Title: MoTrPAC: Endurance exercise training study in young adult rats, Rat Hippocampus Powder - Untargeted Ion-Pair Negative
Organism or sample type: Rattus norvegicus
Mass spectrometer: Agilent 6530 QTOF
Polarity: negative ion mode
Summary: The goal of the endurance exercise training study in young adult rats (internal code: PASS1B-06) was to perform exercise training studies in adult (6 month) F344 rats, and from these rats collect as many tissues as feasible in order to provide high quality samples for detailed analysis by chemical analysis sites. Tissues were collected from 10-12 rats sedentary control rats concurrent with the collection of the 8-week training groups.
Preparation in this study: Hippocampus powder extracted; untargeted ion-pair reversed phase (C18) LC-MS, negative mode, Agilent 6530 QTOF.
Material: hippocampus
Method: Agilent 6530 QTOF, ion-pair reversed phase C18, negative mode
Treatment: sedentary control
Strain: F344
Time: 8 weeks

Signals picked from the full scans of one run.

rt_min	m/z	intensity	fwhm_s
9.54	937.146	9.9e2	7
9.54	740.116	9.3e2	7
9.56	415.036	3.0e3	7
9.56	435.120	9.2e2	8
9.57	456.050	1.8e3	5
9.57	653.078	1.4e3	7
9.59	675.057	1.4e3	5
9.59	478.031	1.1e3	5
9.61	974.105	3.1e3	4
9.61	1147.146	2.4e3	5
9.61	996.090	2.0e3	6
9.61	652.341	2.0e3	6
9.61	1191.111	1.4e3	7
9.61	799.059	1.3e3	10
9.61	415.096	1.1e3	5
9.61	961.082	9.7e2	7
9.61	771.060	9.2e2	5
9.62	1183.079	3.8e3	5
9.62	886.450	3.1e3	12
9.62	883.475	3.0e3	8
9.62	1169.122	2.4e3	7
9.62	662.049	1.5e3	7
9.62	862.057	1.4e3	4
9.62	905.130	1.4e3	7
9.62	927.110	1.2e3	7
9.62	1170.210	1.1e3	4
9.64	810.049	3.6e3	7
9.64	1084.089	2.8e3	5
9.64	382.100	2.8e3	8
9.64	856.070	2.7e3	5
9.64	665.022	2.1e3	7
9.64	1106.073	1.7e3	6
9.64	832.036	1.7e3	5
9.64	878.050	1.7e3	5
9.64	1155.086	1.3e3	6
9.64	1177.067	1.2e3	8
9.64	842.424	1.0e3	10
9.64	963.151	9.9e2	6
9.66	665.065	3.6e3	7
9.66	906.120	1.0e3	10
9.66	275.016	9.3e2	5
9.67	525.019	3.6e3	7
9.67	207.015	3.6e3	7
9.67	718.040	3.0e3	6
9.67	581.048	2.1e3	8
9.67	138.971	1.8e3	4
9.67	135.030	1.8e3	8
9.67	968.043	1.6e3	5
9.67	672.020	1.6e3	7
9.67	990.021	1.0e3	6
9.67	789.376	1.0e3	8
9.69	811.055	1.8e3	7
9.69	1067.032	1.6e3	7
9.69	1138.371	1.5e3	8
9.69	682.128	1.4e3	16
9.69	694.002	1.3e3	5
9.71	846.018	4.6e3	5
9.71	962.068	4.0e3	6
9.71	984.041	3.1e3	5
9.71	929.005	2.7e3	6
9.71	678.097	2.5e3	6
9.71	463.999	2.1e3	6
9.71	526.995	1.7e3	7
9.71	591.094	1.2e3	9
9.71	115.004	1.2e3	9
9.71	950.990	1.1e3	4
9.71	821.439	9.5e2	6
9.71	1159.130	9.2e2	5
9.72	1098.375	3.5e3	4
9.72	402.995	3.0e3	7
9.72	504.076	2.8e3	5
9.72	868.000	2.6e3	6
9.72	1137.150	1.5e3	5
9.72	889.985	1.5e3	9
9.72	1006.030	1.2e3	8
9.72	628.007	1.0e3	5
9.72	806.998	9.1e2	6
9.74	716.110	1.7e3	7
9.74	137.037	1.6e3	5
9.74	1059.352	1.3e3	5
9.74	146.966	1.1e3	7
9.76	59.015	1.8e3	7
9.76	1004.992	1.4e3	5
9.76	282.953	1.0e3	11
9.76	1168.056	9.0e2	5
9.77	1185.090	4.0e3	6
9.77	927.501	3.9e3	11
9.77	827.046	1.3e3	6
9.77	855.435	1.2e3	3
9.77	539.985	1.2e3	5
9.77	928.061	1.1e3	4
9.77	678.012	1.1e3	8
9.79	862.017	4.7e3	5
9.79	959.985	3.5e3	4
9.79	965.447	2.8e3	7
9.79	938.002	2.2e3	5
9.79	884.006	1.3e3	4
9.79	659.933	1.0e3	6
9.81	764.054	3.5e3	6
9.81	882.032	3.1e3	4
